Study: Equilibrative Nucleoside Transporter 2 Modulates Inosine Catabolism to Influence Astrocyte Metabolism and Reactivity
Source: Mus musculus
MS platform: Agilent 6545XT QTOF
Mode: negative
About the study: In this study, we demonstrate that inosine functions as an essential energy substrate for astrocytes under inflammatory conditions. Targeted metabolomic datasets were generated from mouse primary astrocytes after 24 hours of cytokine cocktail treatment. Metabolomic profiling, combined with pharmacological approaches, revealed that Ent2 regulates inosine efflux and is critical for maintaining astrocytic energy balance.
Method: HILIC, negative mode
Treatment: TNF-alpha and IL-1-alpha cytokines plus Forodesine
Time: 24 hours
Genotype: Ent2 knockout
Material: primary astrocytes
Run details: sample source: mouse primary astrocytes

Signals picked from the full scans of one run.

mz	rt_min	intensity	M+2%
592.8	3.31	2.8e2	-
1030.7	3.33	3.3e2	-
1031.7	3.36	2.5e2	-
1010.8	3.37	3.7e2	-
991.8	3.41	3.3e2	-
1179.7	3.44	2.8e2	-
1011.8	3.47	3.2e2	-
1180.7	3.48	3.6e2	-
1108.7	3.48	2.8e2	-
1177.7	3.49	3.5e2	-
1040.3	3.49	3.2e2	-
847.8	3.49	2.9e2	-
1158.7	3.49	2.5e2	-
749.8	3.50	3.5e2	-
1059.7	3.51	3.5e2	-
1256.7	3.52	3.3e2	-
1206.7	3.53	3.7e2	-
989.8	3.54	2.7e2	-
1157.7	3.55	3.1e2	-
1087.8	3.55	3.0e2	-
1332.7	3.56	3.3e2	-
1187.2	3.56	2.9e2	-
1236.2	3.56	2.7e2	-
1255.7	3.57	3.2e2	-
1238.7	3.58	3.6e2	-
1138.3	3.58	2.8e2	-
1108.7	3.58	2.7e2	-
1432.7	3.58	2.6e2	-
1062.7	3.67	3.7e2	-
1220.8	3.68	2.9e2	-
1064.8	3.71	3.0e2	-
646.9	3.78	3.7e2	-
195.1	3.89	3.6e2	-
334.9	3.90	3.4e2	-
117.0	3.90	3.4e2	-
86.0	4.00	3.4e2	-
383.1	4.03	2.9e2	-
308.1	4.06	2.5e2	-
153.0	4.11	3.1e2	-
236.9	4.20	3.6e2	-
97.0	4.36	3.3e2	-
536.1	4.41	2.7e2	-
288.1	4.48	3.7e2	-
72.0	4.63	3.4e2	-
97.0	4.81	2.9e2	-
78.0	4.82	3.0e2	-
136.9	4.82	2.9e2	-
434.1	4.87	3.4e2	-
62.0	4.91	2.8e2	-
136.9	4.96	3.2e2	-
78.0	4.99	2.8e2	-
136.9	5.09	3.5e2	-
78.0	5.15	2.9e2	-
87.0	5.29	3.6e2	-
78.0	5.37	3.2e2	-
116.9	5.38	2.8e2	-
154.0	5.40	3.6e2	-
360.9	5.44	3.2e2	-
202.9	5.45	3.6e2	-
338.9	5.45	3.1e2	-
334.9	5.60	3.0e2	-
155.0	5.63	2.8e2	-
425.1	5.71	3.6e2	-
155.0	5.75	3.7e2	-
141.0	5.79	2.8e2	-
67.0	5.81	2.9e2	-
158.9	5.90	3.6e2	-
134.0	5.91	3.7e2	-
625.9	5.91	3.4e2	-
424.0	5.95	3.7e2	-
128.0	5.96	3.7e2	-
234.9	5.97	3.4e2	-
194.9	5.97	3.4e2	-
173.0	5.98	3.4e2	-
164.0	5.99	2.7e2	-
86.0	5.99	2.6e2	-
197.0	6.14	3.7e2	-
234.9	6.16	3.7e2	-
255.2	6.16	3.4e2	-
294.0	6.16	3.4e2	-
403.0	6.18	3.6e2	-
669.1	6.22	2.9e2	-
192.0	6.37	3.4e2	-
255.2	6.43	3.4e2	-
164.0	6.47	3.3e2	-
174.9	6.50	3.1e2	-
80.9	6.68	3.0e2	-
159.1	6.74	3.4e2	-
155.9	6.85	3.2e2	-
179.0	7.02	2.9e2	-
417.1	7.04	3.4e2	-
199.0	7.07	2.5e2	-
258.9	7.17	3.1e2	-
164.0	7.23	2.6e2	-
265.1	7.25	2.3e2	-
80.9	7.27	3.0e2	-
164.0	7.36	3.1e2	-
272.9	7.36	2.8e2	-
265.1	7.36	2.8e2	-
179.0	7.37	3.3e2	-
